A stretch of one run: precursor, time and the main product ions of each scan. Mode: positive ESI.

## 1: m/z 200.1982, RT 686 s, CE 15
strong (>30%): 200.198 88.067
medium (5-30%): 173.076 155.083 145.114 134.985 119.079 105.064 102.115 79.046

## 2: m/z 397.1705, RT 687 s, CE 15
strong (>30%): 397.171 342.253 195.023 179.034 128.058 118.992
medium (5-30%): 296.895 239.089 197.023 119.081

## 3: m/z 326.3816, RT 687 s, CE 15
strong (>30%): 326.382
medium (5-30%): 215.023 186.216
weak (<5%): 251.047 228.091 213.160 184.201 168.053 153.064 152.057

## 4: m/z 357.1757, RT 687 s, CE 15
strong (>30%): 325.212 315.220 286.090 276.022 257.149 179.033 177.073 155.037 103.049 92.050

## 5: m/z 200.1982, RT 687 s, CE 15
strong (>30%): 200.199
medium (5-30%): 185.090 182.133 172.117 152.019 142.096 131.076 128.062 93.065 75.020

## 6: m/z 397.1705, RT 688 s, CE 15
strong (>30%): 397.170 310.314 282.283 195.025 179.030
medium (5-30%): 195.031 181.026 180.031 163.033 118.991

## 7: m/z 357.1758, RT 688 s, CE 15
strong (>30%): 328.086 319.167 256.173 235.837 225.944 211.944 195.023 179.030 118.995 115.960

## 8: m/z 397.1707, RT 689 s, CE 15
strong (>30%): 397.171 318.099 310.313 309.287 282.279 211.929 195.025 179.032 135.113 118.990

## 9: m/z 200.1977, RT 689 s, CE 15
strong (>30%): 200.198 153.062
medium (5-30%): 171.117 163.069 157.098 156.089 155.078 147.112 145.061 96.083

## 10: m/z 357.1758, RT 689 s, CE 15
strong (>30%): 313.800 277.144 258.068 236.846 179.029 151.080 142.079 137.003 121.007 120.992

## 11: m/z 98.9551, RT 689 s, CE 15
strong (>30%): 59.278

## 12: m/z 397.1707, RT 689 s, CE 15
strong (>30%): 397.169 219.063 195.025 179.029 128.057 119.079
medium (5-30%): 309.280 283.264 269.151 140.889

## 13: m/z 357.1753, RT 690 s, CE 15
strong (>30%): 334.800 319.202 318.246 203.050 179.036 179.027 137.003 91.047 75.985 69.063

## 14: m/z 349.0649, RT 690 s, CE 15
strong (>30%): 291.325 269.079 235.110 232.819 225.113 221.091 185.001 91.047 85.893 77.030

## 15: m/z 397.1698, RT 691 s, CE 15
strong (>30%): 397.169 179.030 118.991
medium (5-30%): 374.177 310.317 310.309 298.862 231.117 195.028 120.987

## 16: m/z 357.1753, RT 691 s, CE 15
strong (>30%): 327.084 325.965 325.216 262.933 256.071 239.998 195.028 181.063 179.027 119.081

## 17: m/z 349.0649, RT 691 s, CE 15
strong (>30%): 319.168 292.151 200.025 176.107 154.993 136.986 121.042 95.079 87.055 78.026

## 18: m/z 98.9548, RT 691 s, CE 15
strong (>30%): 96.434

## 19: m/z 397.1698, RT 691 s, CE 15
strong (>30%): 397.173 255.061 231.017 197.042 195.024 180.032 179.033 179.028 135.061 118.995

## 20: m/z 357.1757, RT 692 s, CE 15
strong (>30%): 326.285 317.167 300.266 231.832 222.082 195.027 179.028 119.081
medium (5-30%): 165.065 137.002

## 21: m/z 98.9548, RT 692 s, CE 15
strong (>30%): 66.002

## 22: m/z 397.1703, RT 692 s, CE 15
strong (>30%): 397.174 397.165 394.357 278.120 255.070 179.032 179.026 164.006 140.886 139.050

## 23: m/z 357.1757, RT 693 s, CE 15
strong (>30%): 326.224 325.216 324.259 314.227 268.296 229.118 180.032 156.886 152.060 105.065

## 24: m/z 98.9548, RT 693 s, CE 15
strong (>30%): 66.477

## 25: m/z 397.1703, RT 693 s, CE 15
strong (>30%): 397.173 296.295 213.051 197.041 179.032 118.995 75.017
medium (5-30%): 274.075 221.077 195.028

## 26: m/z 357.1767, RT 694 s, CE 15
strong (>30%): 357.177 319.116 308.685 267.118 179.033 179.027 137.867 133.084 119.080 79.873

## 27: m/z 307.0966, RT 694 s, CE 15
strong (>30%): 271.216 249.181 242.784 195.029 191.005 163.070 163.061 131.082 112.950 105.026

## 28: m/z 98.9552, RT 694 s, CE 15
strong (>30%): 77.668

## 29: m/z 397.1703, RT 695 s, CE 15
strong (>30%): 397.168 296.296 179.029
medium (5-30%): 297.303 297.220 198.040 197.046 195.022 187.989 119.080

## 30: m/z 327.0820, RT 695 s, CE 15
strong (>30%): 327.081 251.043 153.065 152.059
medium (5-30%): 289.150 233.035 215.024 186.216 168.051 151.050

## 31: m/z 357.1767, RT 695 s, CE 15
strong (>30%): 179.030
medium (5-30%): 281.137 277.094 276.346 244.072 215.014 195.025 119.080 118.990 102.038

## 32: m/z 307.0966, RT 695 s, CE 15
strong (>30%): 269.029 236.082 235.148 203.051 196.970 189.070 163.072 137.957 93.062 77.034

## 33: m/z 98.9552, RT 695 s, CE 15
strong (>30%): 80.965

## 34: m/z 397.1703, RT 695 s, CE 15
strong (>30%): 296.298
medium (5-30%): 397.171 297.300 237.076 195.025 179.032
weak (<5%): 381.387 277.789 137.006 75.020

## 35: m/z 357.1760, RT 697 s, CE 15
strong (>30%): 337.354 291.736 278.013 264.100 195.027 161.047 137.003 120.990 118.995 51.020

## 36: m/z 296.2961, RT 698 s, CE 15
strong (>30%): 296.296 238.071 225.054 196.025 137.000
medium (5-30%): 257.059 249.196 181.045 152.870 91.050

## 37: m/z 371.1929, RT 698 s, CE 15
strong (>30%): 179.031
medium (5-30%): 283.265 255.065 237.075 219.063 213.039 197.042 195.023 121.005 118.993

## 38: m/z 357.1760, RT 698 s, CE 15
strong (>30%): 255.173 222.191 220.065 209.050 195.023 185.079 179.030 141.885 123.075 81.065

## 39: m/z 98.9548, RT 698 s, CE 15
strong (>30%): 80.968

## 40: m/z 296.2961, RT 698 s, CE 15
strong (>30%): 296.295 257.876 213.057 197.056 196.150 196.032 180.082 137.003 136.106 91.047

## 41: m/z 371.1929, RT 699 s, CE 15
strong (>30%): 195.026 179.030
medium (5-30%): 284.278 255.063 237.077 221.083 219.062 197.043 137.007 118.991

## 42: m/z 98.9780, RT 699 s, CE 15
strong (>30%): 97.103 95.959 89.043 80.966 73.098 73.050 70.964 53.973 50.072 50.039

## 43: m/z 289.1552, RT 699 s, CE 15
strong (>30%): 281.877 261.213 242.112 175.918 172.910 168.914 147.115 142.068 133.044 116.875

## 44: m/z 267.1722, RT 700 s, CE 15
strong (>30%): 98.978
medium (5-30%): 213.036 80.966
weak (<5%): 241.069 225.038 184.031 156.887

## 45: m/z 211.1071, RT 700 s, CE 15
strong (>30%): 195.058 191.793 155.082 135.061 115.046 106.937 98.978 96.928 91.047 89.898

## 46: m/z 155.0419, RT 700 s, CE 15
strong (>30%): 142.725 137.266 134.694 124.911

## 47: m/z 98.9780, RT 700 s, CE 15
strong (>30%): 98.975 80.967 62.514

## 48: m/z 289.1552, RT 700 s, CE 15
strong (>30%): 243.175 239.088 189.160 177.917 176.143 147.076 133.096 133.046 120.988 62.983

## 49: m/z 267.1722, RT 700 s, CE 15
strong (>30%): 98.978
medium (5-30%): 241.067 213.034 80.967
weak (<5%): 242.067 239.055 197.038 184.034

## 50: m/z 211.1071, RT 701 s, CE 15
strong (>30%): 195.025 184.153 179.033 179.027 165.063 142.069 141.066 133.099 98.975 62.955

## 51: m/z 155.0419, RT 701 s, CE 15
strong (>30%): 142.071 142.061 117.060 116.045 72.931

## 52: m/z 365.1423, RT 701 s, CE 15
strong (>30%): 365.143
medium (5-30%): 344.046 338.967 327.084
weak (<5%): 344.359 317.003 281.290 247.862 234.295 233.173

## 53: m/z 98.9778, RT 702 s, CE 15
strong (>30%): 83.616 62.956

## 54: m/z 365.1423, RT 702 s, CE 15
strong (>30%): 365.141
weak (<5%): 328.084 327.085 326.971 324.324 266.961 215.016 163.074 131.080 110.965

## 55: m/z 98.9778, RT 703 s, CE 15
strong (>30%): 98.979 81.855 69.035

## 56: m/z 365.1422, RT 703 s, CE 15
strong (>30%): 365.142
weak (<5%): 352.429 331.133 315.246 311.781 309.188 225.222 215.107 169.014 112.984

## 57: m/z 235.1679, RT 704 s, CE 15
strong (>30%): 235.170 195.027 179.102 177.018
medium (5-30%): 165.069 143.991 133.038 121.011 95.080 91.047

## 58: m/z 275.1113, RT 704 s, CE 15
strong (>30%): 201.044 105.064
medium (5-30%): 275.110 172.119 107.042 106.072 106.065 103.048 79.048
weak (<5%): 189.163

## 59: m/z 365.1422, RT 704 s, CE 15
strong (>30%): 365.140
medium (5-30%): 348.153
weak (<5%): 348.167 273.077 241.191 229.069 203.067 138.980 91.048 81.064

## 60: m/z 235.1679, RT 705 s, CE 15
strong (>30%): 235.166 196.028 195.027 179.103
medium (5-30%): 195.022 194.049 180.105 179.028 109.098 105.065

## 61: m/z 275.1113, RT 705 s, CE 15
strong (>30%): 201.044 105.063
medium (5-30%): 275.110 259.207 229.098 121.059 106.068 103.044 77.031
weak (<5%): 183.029

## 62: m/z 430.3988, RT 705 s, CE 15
strong (>30%): 311.297
medium (5-30%): 430.399 312.299
weak (<5%): 313.301

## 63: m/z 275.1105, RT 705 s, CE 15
strong (>30%): 201.044 105.063
medium (5-30%): 219.115 173.046 155.083 130.962 106.067 103.048 91.047 79.047

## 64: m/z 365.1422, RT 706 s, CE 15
strong (>30%): 365.141
medium (5-30%): 339.928 327.083 251.167 214.190 208.084 183.065 122.971 108.083 105.063

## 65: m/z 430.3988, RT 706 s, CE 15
strong (>30%): 312.301 311.296
medium (5-30%): 430.398 313.302
weak (<5%): 347.057

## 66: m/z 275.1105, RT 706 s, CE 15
strong (>30%): 201.045 105.063
medium (5-30%): 275.110 238.079 128.057 106.067 103.047 91.048 79.048 77.032

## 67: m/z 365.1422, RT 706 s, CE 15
strong (>30%): 365.140 309.006
medium (5-30%): 327.151 325.204 285.102 279.111 273.228 242.818 232.936 152.996

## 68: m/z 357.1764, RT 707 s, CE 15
strong (>30%): 268.298 179.031
medium (5-30%): 342.321 283.205 232.828 213.824 208.977 173.131 165.010 103.048

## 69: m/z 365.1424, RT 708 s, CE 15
strong (>30%): 365.141
medium (5-30%): 351.206 309.006 287.223 263.137 251.174 228.095 123.074 109.094 96.082

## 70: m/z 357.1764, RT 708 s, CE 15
strong (>30%): 325.212 293.137 199.025 195.025 179.033 174.999 135.058 131.081 118.993 91.048

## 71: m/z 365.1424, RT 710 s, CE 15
strong (>30%): 365.141
weak (<5%): 348.203 330.313 295.198 264.179 243.099 243.091 222.041 208.938 177.057

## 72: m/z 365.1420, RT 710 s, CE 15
strong (>30%): 365.142
weak (<5%): 360.342 352.383 302.927 293.184 208.996 194.218 188.997 126.962 105.027

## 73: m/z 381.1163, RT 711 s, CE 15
strong (>30%): 195.029 179.029
medium (5-30%): 329.259 291.092 254.871 200.923 192.092 178.960 153.000 103.047

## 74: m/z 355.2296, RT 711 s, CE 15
strong (>30%): 299.166 195.030 195.025 179.035 154.120 143.005 102.096 98.977
medium (5-30%): 338.245 254.868

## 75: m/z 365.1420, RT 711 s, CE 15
strong (>30%): 365.143
weak (<5%): 354.948 312.207 295.205 253.112 244.871 243.096 217.092 191.141 135.076

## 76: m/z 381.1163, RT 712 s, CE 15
strong (>30%): 336.277 336.214 324.366 257.196 219.068 179.030 143.048 125.972 99.965 69.064

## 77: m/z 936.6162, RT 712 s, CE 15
strong (>30%): 936.615
medium (5-30%): 920.591 919.583 225.124 147.075 105.063
weak (<5%): 269.161 269.154 225.130 87.039

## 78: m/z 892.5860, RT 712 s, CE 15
strong (>30%): 892.587
medium (5-30%): 876.569 875.557 373.222 225.126 147.075 105.065 89.053
weak (<5%): 877.565 133.081

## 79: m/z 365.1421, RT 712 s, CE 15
strong (>30%): 365.142
weak (<5%): 339.263 289.007 257.058 243.102 226.755 167.099 163.074 107.014 105.025

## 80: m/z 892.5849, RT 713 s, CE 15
strong (>30%): 892.586
medium (5-30%): 876.562 875.551 373.222 225.126 133.081 105.063 89.053
weak (<5%): 875.568 147.075

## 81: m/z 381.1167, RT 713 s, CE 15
strong (>30%): 341.212 300.113 179.030
medium (5-30%): 352.123 327.220 253.197 237.182 195.028 148.037 110.102

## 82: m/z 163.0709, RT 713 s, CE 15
strong (>30%): 105.027
medium (5-30%): 163.072 135.049 133.047 124.059 106.032 93.009 77.033
weak (<5%): 148.065 134.987

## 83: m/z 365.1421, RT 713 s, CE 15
strong (>30%): 365.142
weak (<5%): 331.215 327.085 312.204 284.153 263.072 243.103 243.094 165.010 105.025

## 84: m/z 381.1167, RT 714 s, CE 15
strong (>30%): 321.235 256.978 229.164 225.039 197.133 196.885 194.826 179.027 139.050 108.988

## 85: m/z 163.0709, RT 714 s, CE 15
strong (>30%): 105.027 77.031
medium (5-30%): 163.069 135.071 106.030 105.146 94.941
weak (<5%): 122.087 120.987 104.015

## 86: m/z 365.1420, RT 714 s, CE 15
strong (>30%): 365.142
weak (<5%): 338.137 336.318 311.201 294.361 271.145 243.106 243.099 107.080 66.934

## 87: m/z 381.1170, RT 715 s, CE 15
strong (>30%): 179.030
medium (5-30%): 365.193 282.832 256.067 238.841 225.110 210.845 206.102 134.987 112.983

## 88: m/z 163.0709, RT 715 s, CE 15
strong (>30%): 105.028 77.032
medium (5-30%): 151.049 139.048 134.988 122.967 106.029 91.045 78.035 73.040

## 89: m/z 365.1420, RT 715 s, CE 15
strong (>30%): 365.142
weak (<5%): 311.207 311.201 273.258 268.902 243.095 241.988 147.078 129.061 105.029

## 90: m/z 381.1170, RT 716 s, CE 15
strong (>30%): 319.149 179.030
medium (5-30%): 306.081 253.100 227.139 219.067 180.033 178.069 133.011 105.062

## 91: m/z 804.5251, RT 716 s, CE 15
strong (>30%): 804.526
medium (5-30%): 788.501 787.502 683.427 373.223 225.124 147.074 133.081 105.063 89.054

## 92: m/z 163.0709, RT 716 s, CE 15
strong (>30%): 118.994 105.028 77.032
medium (5-30%): 163.069 140.058 132.965 131.027 105.031 78.026 75.019

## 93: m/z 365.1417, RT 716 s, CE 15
strong (>30%): 365.142
weak (<5%): 298.987 235.099 207.082 176.094 162.879 143.076 108.890 91.047 89.022

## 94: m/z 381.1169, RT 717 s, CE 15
strong (>30%): 341.869 293.155 203.104 195.019 180.030 179.031 142.960 133.096 114.979 89.074

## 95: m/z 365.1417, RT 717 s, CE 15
strong (>30%): 365.141
weak (<5%): 351.234 347.744 257.069 244.103 236.050 173.057 156.977 149.995 77.031

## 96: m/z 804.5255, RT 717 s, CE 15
strong (>30%): 804.525
medium (5-30%): 788.508 787.495 683.420 373.222 225.126 225.121 133.081 105.063
weak (<5%): 672.508

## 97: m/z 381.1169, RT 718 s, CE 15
strong (>30%): 381.111 367.273 197.054 197.041 197.030 180.033 179.031 175.013 171.112 82.951

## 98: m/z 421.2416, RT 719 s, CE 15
strong (>30%): 421.243
medium (5-30%): 321.148 146.978
weak (<5%): 335.049 332.788 322.315 322.152 321.223 221.053 203.041

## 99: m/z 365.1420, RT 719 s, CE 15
strong (>30%): 365.145 365.138
medium (5-30%): 299.091 244.100 243.096 223.049 223.003 168.076 161.102 151.143

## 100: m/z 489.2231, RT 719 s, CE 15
strong (>30%): 489.223
weak (<5%): 397.215 372.788 359.207 294.807 225.113 149.989 149.091 83.076 81.063

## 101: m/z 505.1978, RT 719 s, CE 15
strong (>30%): 505.199
medium (5-30%): 459.406 457.688 389.175 296.087 277.159 254.889 178.088 149.092 79.047

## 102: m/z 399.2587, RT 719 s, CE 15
strong (>30%): 299.164 199.070 124.994 101.090 98.978
medium (5-30%): 399.257 300.168 283.262 143.003 83.079

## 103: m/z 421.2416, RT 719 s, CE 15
strong (>30%): 421.242
medium (5-30%): 321.148 221.054 146.975
weak (<5%): 377.221 344.168 322.152 221.050 154.976 146.979

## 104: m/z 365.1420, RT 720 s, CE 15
strong (>30%): 365.140
medium (5-30%): 326.140 293.042 264.142 241.071 237.082 210.072 202.873 178.896 165.067

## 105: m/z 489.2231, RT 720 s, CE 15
strong (>30%): 489.224
medium (5-30%): 471.342 359.209 225.111 121.060
weak (<5%): 277.221 172.967 155.099 137.054 93.065

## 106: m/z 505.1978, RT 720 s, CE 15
strong (>30%): 505.201
medium (5-30%): 463.288 427.206 426.153 389.717 384.712 363.090 237.214 111.039 104.062

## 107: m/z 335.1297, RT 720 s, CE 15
strong (>30%): 335.130
weak (<5%): 326.250 325.082 321.320 308.776 296.133 264.851 220.024 110.086 91.048

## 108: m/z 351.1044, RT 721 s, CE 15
strong (>30%): 309.186 307.180 295.109 254.869 237.076 209.125 186.087 166.069 155.079 143.066

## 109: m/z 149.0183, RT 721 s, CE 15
strong (>30%): 149.019 121.022 93.027
medium (5-30%): 122.029 65.032
weak (<5%): 105.948 105.026 98.064 82.937 81.064

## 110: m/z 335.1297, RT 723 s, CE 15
strong (>30%): 335.130
medium (5-30%): 224.109
weak (<5%): 279.066 234.127 213.038 190.856 125.065 118.059 95.046 91.046

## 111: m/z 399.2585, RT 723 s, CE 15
strong (>30%): 271.153 165.087 121.060 93.063
medium (5-30%): 283.265 199.069 133.079 124.993 122.061 77.031

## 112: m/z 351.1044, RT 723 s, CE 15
strong (>30%): 334.121 322.153 312.205 311.204 213.125 125.052 114.086 111.038 103.070
medium (5-30%): 193.099

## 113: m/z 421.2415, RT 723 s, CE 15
strong (>30%): 421.245
medium (5-30%): 321.145
weak (<5%): 371.980 322.150 321.157 203.040 170.989 146.980 136.983 134.001

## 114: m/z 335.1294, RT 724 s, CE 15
strong (>30%): 335.129
medium (5-30%): 254.037 227.913
weak (<5%): 298.080 256.118 244.253 222.068 156.974 124.152 91.047

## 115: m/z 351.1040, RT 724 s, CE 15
strong (>30%): 333.207 279.102 226.907 226.086 213.940 210.877 171.115 166.086 164.871 107.078

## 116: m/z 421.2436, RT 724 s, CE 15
strong (>30%): 421.243
medium (5-30%): 321.144 221.053 185.040
weak (<5%): 383.222 339.198 293.062 251.787 200.149 118.991

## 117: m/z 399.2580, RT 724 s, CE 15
strong (>30%): 299.165 271.155 209.114 165.086 121.058 89.053
medium (5-30%): 117.066 107.080 91.049 77.033

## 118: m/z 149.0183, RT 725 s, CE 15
strong (>30%): 133.071 133.010 121.022 111.072 110.121 93.066
medium (5-30%): 149.015 65.031

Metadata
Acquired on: Waters SYNAPT G2-S
